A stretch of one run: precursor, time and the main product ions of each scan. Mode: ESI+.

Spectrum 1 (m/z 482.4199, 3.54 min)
# ProductMz, Relative
85.0280, 2
88.1114, 1
251.1405, 2
279.1428, 1
283.1729, 4
297.1553, 4
307.2920, 3
321.3153, 2
341.3025, 29
447.4187, 2
464.1962, 2
464.3073, 6
464.3310, 3
465.3768, 2
482.4190, 100

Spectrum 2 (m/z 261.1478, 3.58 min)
# ProductMz, Relative
88.1127, 15
98.9757, 100
99.9795, 37
133.0732, 9
140.0033, 43
141.0004, 28
141.0365, 51
159.0309, 54
159.9961, 13
160.0360, 18
201.0613, 29
244.1040, 12

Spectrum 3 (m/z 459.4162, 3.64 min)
# ProductMz, Relative
59.0630, 100
69.0459, 5
88.1104, 12
245.1559, 7
383.3315, 59
399.2968, 13
401.3394, 45
442.3410, 9
459.4200, 14

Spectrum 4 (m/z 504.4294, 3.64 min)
# ProductMz, Relative
165.0935, 6
428.3560, 5
446.3747, 100
461.2609, 14
469.3475, 10
487.3154, 9
504.4263, 30

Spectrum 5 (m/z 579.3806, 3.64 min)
# ProductMz, Relative
59.0640, 10
104.1050, 7
184.0719, 100
267.2175, 24
445.3621, 30
561.4047, 34
561.4269, 26

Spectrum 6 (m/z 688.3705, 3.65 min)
# ProductMz, Relative
105.0689, 8
119.0508, 8
149.0216, 7
179.0205, 6
233.0981, 4
285.1662, 8
341.0084, 7
341.3095, 18
381.1901, 5
395.2037, 7
431.2319, 50
503.2885, 11
511.2500, 16
529.4196, 8
547.4326, 11
547.4558, 10
551.2679, 36
551.3093, 19
614.1630, 12
616.1749, 76
628.1548, 13
628.4178, 12
671.3381, 79
671.3705, 14
688.3741, 100

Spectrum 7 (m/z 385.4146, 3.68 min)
# ProductMz, Relative
59.0628, 34
88.1136, 100
147.1152, 6
159.1223, 10
161.1262, 8
173.0793, 6
179.1790, 4
185.1326, 6
190.1516, 6
199.1511, 16
213.1636, 18
213.1728, 4
324.3288, 22
325.2082, 8
325.2960, 5
367.3234, 57
368.3585, 12
368.3809, 15
385.4163, 26

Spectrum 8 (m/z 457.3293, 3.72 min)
# ProductMz, Relative
285.1778, 2
323.2244, 3
337.2380, 2
345.1635, 1
397.2937, 11
401.2168, 13
457.3287, 100

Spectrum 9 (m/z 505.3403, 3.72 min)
# ProductMz, Relative
59.0648, 47
133.0600, 19
134.0664, 19
149.1348, 20
187.1510, 30
256.9571, 27
373.3138, 75
423.3271, 11
445.2803, 53
447.3690, 81
447.3871, 100

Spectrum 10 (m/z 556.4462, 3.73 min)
# ProductMz, Relative
89.0621, 2
93.0662, 1
133.0846, 6
177.1112, 3
277.2208, 2
315.1667, 3
317.3202, 2
335.3323, 2
365.2423, 1
371.2280, 25
373.0930, 3
386.3075, 1
395.3465, 2
427.3127, 2
521.3883, 10
539.4197, 6
556.4440, 100

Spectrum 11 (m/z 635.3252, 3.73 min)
# ProductMz, Relative
163.1137, 3
219.1803, 2
223.0513, 3
241.1971, 3
279.1151, 4
361.0827, 3
361.0979, 5
467.1372, 14
499.1556, 4
500.1693, 4
523.2000, 28
558.1796, 1
562.1398, 3
573.1661, 3
573.1850, 8
579.2339, 1
579.2648, 29
617.1578, 6
618.1797, 26
618.2141, 7
635.3234, 100

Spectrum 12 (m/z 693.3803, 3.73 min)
# ProductMz, Relative
59.0637, 17
574.1641, 6
633.1320, 4
633.1706, 100
633.2314, 9

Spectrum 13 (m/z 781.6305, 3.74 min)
# ProductMz, Relative
184.0711, 15
381.2979, 100
410.2967, 5
423.3174, 20
464.2906, 12
640.4968, 18
721.4790, 4
721.5529, 7
764.5231, 6
781.6244, 33

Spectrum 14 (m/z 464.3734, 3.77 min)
# ProductMz, Relative
74.0986, 14
165.0931, 5
423.3225, 100
447.2889, 6
447.3883, 6

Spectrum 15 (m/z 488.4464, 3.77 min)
# ProductMz, Relative
74.1000, 24
81.0712, 14
88.1135, 77
119.0908, 8
133.0918, 6
165.0948, 15
182.0832, 13
313.2846, 13
339.2888, 23
393.3678, 15
407.3622, 10
410.3259, 5
421.3968, 10
430.3371, 5
445.2852, 10
445.3029, 71
453.3592, 21
471.2863, 18
471.3241, 62
488.4493, 100

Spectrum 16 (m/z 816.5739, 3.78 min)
# ProductMz, Relative
184.0726, 13
341.3097, 1
639.5066, 1
657.5011, 1
675.5142, 1
716.4802, 1
780.5135, 1
798.5572, 18
816.5714, 100

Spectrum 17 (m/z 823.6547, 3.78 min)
# ProductMz, Relative
184.0712, 41
185.0757, 5
407.3080, 6
413.2554, 7
423.3221, 100
433.3686, 11
497.3474, 5
663.4826, 4
664.4814, 24
664.5100, 19
697.4423, 14
764.5800, 7
777.5505, 9
779.5156, 4
787.5043, 14
787.5258, 7
805.4744, 7
805.5150, 39
805.5549, 33
823.6535, 93

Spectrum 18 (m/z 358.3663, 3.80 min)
# ProductMz, Relative
149.0237, 4
229.0433, 6
313.1402, 6
340.3556, 8
341.0940, 100
341.1798, 6
341.2050, 5
341.3075, 14
358.3703, 91

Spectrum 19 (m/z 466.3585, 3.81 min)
# ProductMz, Relative
59.0612, 3
97.1052, 2
125.0590, 4
139.0788, 2
149.0575, 5
149.1301, 2
151.0787, 3
155.0130, 2
167.0685, 7
253.2549, 2
325.3486, 2
371.2911, 8
389.2989, 3
395.3022, 2
407.2590, 10
431.0849, 4
431.3186, 5
448.3595, 4
449.3233, 33
466.3613, 100

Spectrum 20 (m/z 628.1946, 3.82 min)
# ProductMz, Relative
207.0320, 7
223.0635, 26
266.9994, 21
281.0500, 23
297.0820, 8
341.0179, 19
355.0700, 94
371.1010, 100
429.0910, 16
445.1199, 28
593.1592, 8
611.1668, 5
628.1951, 67

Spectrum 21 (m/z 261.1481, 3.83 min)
# ProductMz, Relative
54.9875, 6
97.9955, 12
98.9761, 100
99.9797, 4
140.0043, 15
141.0056, 24
141.0374, 19
158.9973, 41
159.0369, 10
160.0031, 10
201.0688, 17
219.1313, 18
226.1461, 6

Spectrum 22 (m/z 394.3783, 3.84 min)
# ProductMz, Relative
59.0638, 100
88.1117, 13
97.0609, 7
149.0238, 23
150.0261, 27
151.0280, 35
152.0299, 10
167.0379, 9
169.0359, 4
195.1227, 24
209.0999, 10
227.2012, 10
292.2574, 6
335.2903, 12
377.3116, 5
377.3267, 10
394.3746, 93

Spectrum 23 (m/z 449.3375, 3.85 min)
# ProductMz, Relative
59.0632, 64
449.3381, 100

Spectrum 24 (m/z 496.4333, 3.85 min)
# ProductMz, Relative
62.0629, 9
74.0995, 5
88.1161, 17
104.1094, 16
124.9992, 10
153.0531, 9
155.0163, 14
184.0736, 100
281.3345, 6
283.1770, 6
311.3279, 6
324.3488, 11
324.3640, 9
342.3600, 6
342.3707, 8
355.3587, 13
414.2726, 15
419.2710, 8
419.3512, 51
419.3687, 7
453.3329, 78
461.3571, 41
461.3744, 17
478.3275, 37
478.3597, 81
478.4091, 6
478.4189, 17
479.3871, 10

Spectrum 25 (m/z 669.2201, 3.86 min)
# ProductMz, Relative
59.0636, 18
341.2494, 1
527.0351, 1
616.1725, 8
633.1855, 3
639.1669, 3
669.2174, 100

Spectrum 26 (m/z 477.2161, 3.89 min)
# ProductMz, Relative
117.0135, 7
147.0197, 8
165.0311, 16
183.0402, 28
229.0010, 61
379.1018, 17
417.1557, 24
435.1711, 100
477.2160, 59

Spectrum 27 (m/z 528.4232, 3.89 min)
# ProductMz, Relative
88.1145, 8
133.0616, 6
229.1419, 45
255.1561, 7
339.2912, 64
377.2698, 7
405.3652, 7
493.3441, 14
493.3920, 100
493.4181, 6
511.3428, 22
511.3882, 8

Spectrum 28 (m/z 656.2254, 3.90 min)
# ProductMz, Relative
371.1075, 9
445.1240, 3
656.2207, 100

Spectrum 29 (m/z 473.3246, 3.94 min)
# ProductMz, Relative
59.0634, 9
301.1397, 3
413.2664, 51
413.3059, 6
414.2643, 6
415.2798, 3
473.3251, 100

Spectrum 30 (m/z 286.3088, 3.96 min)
# ProductMz, Relative
59.0635, 39
88.1138, 14
88.1219, 15
105.0687, 12
107.0871, 8
119.0883, 16
133.0990, 20
149.1336, 14
155.1376, 15
159.1253, 15
167.1132, 10
173.1318, 5
185.1350, 5
199.1476, 27
215.1790, 29
251.1966, 31
251.2076, 37
255.2141, 19
269.1305, 6
269.2102, 100
269.2521, 38
286.3087, 99

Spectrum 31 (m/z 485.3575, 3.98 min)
# ProductMz, Relative
184.0717, 3
212.2337, 1
215.0289, 2
274.2790, 3
305.2331, 2
408.3593, 1
425.3401, 2
425.3605, 18
426.1322, 1
440.1284, 3
444.3238, 2
468.3611, 13
470.0900, 3
485.3610, 100

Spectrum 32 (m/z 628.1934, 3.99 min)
# ProductMz, Relative
73.0482, 5
207.0339, 5
223.0611, 19
266.9973, 19
281.0504, 23
297.0860, 13
341.0224, 20
355.0694, 96
371.1025, 100
429.0873, 11
445.1164, 41
593.1650, 12
611.1568, 8
618.1965, 5
628.1889, 81

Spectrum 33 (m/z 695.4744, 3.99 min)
# ProductMz, Relative
219.1763, 100
269.1004, 7
413.2668, 5
460.2773, 6
580.5383, 63
622.4183, 7
635.1854, 32
678.4278, 16
678.4541, 46
678.4760, 7

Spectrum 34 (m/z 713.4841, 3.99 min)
# ProductMz, Relative
219.1749, 67
413.2596, 5
472.2039, 17
528.2653, 54
584.3214, 25
617.1915, 6
653.4336, 100

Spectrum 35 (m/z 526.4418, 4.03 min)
# ProductMz, Relative
81.0717, 9
87.0453, 5
88.1137, 100
89.0548, 5
89.0624, 14
103.0411, 8
104.1106, 21
133.0815, 9
133.0887, 6
136.0853, 17
147.0706, 9
163.0925, 13
177.1148, 25
207.1213, 15
279.1932, 4
341.1779, 90
341.2984, 14
385.2685, 57
413.2756, 21
481.3865, 28
491.3580, 6
491.4002, 22
491.4309, 25
491.4472, 11
509.3912, 31
509.4167, 6

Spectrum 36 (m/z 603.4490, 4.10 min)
# ProductMz, Relative
59.0600, 1
59.0648, 5
279.2733, 1
338.2946, 3
415.3422, 5
427.3349, 1
428.3129, 2
428.3392, 2
497.2195, 1
502.3579, 1
526.2037, 1
527.3975, 2
541.2811, 1
543.1462, 4
543.4259, 2
545.3804, 3
545.4579, 1
568.4584, 2
568.5173, 2
585.4343, 1
586.3447, 1
603.4523, 100

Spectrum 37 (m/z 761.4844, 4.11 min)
# ProductMz, Relative
184.0737, 43
185.0763, 8
219.1746, 56
311.2624, 3
335.2580, 4
614.1831, 19
616.1724, 5
632.3197, 3
633.1651, 5
633.1849, 9
743.5455, 6
744.4684, 9
761.4843, 100

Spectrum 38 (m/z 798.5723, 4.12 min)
# ProductMz, Relative
149.0234, 15
184.0733, 23
279.1588, 6
339.2938, 4
391.2848, 60
639.4984, 38
657.5023, 16
762.4958, 7
780.5449, 100

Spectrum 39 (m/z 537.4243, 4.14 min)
# ProductMz, Relative
59.0638, 18
142.0272, 2
282.0551, 1
375.2918, 2
379.2614, 3
442.1384, 1
477.2921, 1
479.3773, 1
537.4233, 100

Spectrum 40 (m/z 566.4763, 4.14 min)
# ProductMz, Relative
88.1132, 29
161.1331, 4
369.3511, 100
479.3701, 7
548.3865, 4
566.4724, 95

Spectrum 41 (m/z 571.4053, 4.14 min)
# ProductMz, Relative
149.0744, 2
364.3197, 4
441.3492, 29
553.4023, 15
571.4000, 100

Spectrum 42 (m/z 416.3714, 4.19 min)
# ProductMz, Relative
59.0629, 54
60.0847, 9
88.1135, 47
93.0696, 4
107.0882, 6
123.0845, 3
135.0808, 8
135.1153, 13
147.1161, 5
191.1423, 6
199.0698, 20
227.1392, 7
287.1663, 31
399.2252, 6
399.2558, 48
399.3297, 76
416.3766, 100

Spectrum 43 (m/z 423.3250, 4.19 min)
# ProductMz, Relative
93.0743, 2
109.0993, 7
119.0850, 2
133.1049, 3
135.0781, 14
135.1202, 3
159.1152, 3
165.0911, 16
169.1001, 3
217.1178, 5
218.0974, 7
259.1635, 2
365.3104, 4
381.3325, 14
406.3194, 2
423.3209, 100

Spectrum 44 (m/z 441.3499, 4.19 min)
# ProductMz, Relative
77.0453, 9
88.1154, 5
119.0870, 14
121.1011, 11
133.0625, 7
149.0749, 18
159.1161, 12
165.0918, 21
184.0761, 13
230.2516, 10
315.1559, 12
321.2057, 11
321.2171, 39
383.3042, 13
423.3517, 100
424.3216, 20

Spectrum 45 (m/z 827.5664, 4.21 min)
# ProductMz, Relative
100.1080, 1
100.1131, 1
100.1186, 3
184.0760, 3
413.2665, 1
413.2809, 2
436.3418, 5
437.1884, 4
437.3350, 12
686.4838, 1
767.4077, 5
767.4546, 5
767.5093, 6
767.5778, 1
809.5413, 9
827.5657, 100

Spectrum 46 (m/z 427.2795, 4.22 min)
# ProductMz, Relative
109.0993, 2
184.0761, 3
323.0281, 1
427.2792, 100

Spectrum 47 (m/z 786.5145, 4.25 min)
# ProductMz, Relative
59.0646, 3
184.0723, 30
311.2609, 3
335.2576, 17
337.2723, 17
361.2694, 3
597.4951, 2
610.4630, 1
616.1719, 1
627.4511, 2
645.4838, 3
751.4915, 2
768.5490, 8
769.4932, 7
769.5239, 2
786.5123, 100

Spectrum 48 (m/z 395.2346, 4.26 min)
# ProductMz, Relative
151.0347, 6
395.2298, 100

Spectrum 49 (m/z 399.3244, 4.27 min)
# ProductMz, Relative
55.0562, 4
57.0747, 6
59.0618, 5
101.1006, 17
175.0135, 5
184.1271, 5
199.0733, 31
227.1250, 3
256.9641, 8
299.1615, 54
312.1541, 3
319.1956, 6
338.9594, 3
338.9799, 15
381.3257, 9
381.3352, 5
382.3351, 7
399.3239, 100

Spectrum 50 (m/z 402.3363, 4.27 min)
# ProductMz, Relative
71.0916, 2
88.1214, 1
109.1047, 4
111.0386, 2
139.0779, 4
156.9668, 5
282.1322, 5
342.1057, 9
367.3344, 6
385.2426, 2
385.3360, 15
402.3393, 100

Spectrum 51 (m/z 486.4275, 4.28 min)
# ProductMz, Relative
88.1146, 61
139.0767, 5
441.3655, 24
486.4206, 100

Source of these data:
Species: Mus musculus
This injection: method: positive mode; genotype: control (shLacz adenovirus); material: liver tissue (pooled); treatment: 5% ethanol diet, 10 days
Data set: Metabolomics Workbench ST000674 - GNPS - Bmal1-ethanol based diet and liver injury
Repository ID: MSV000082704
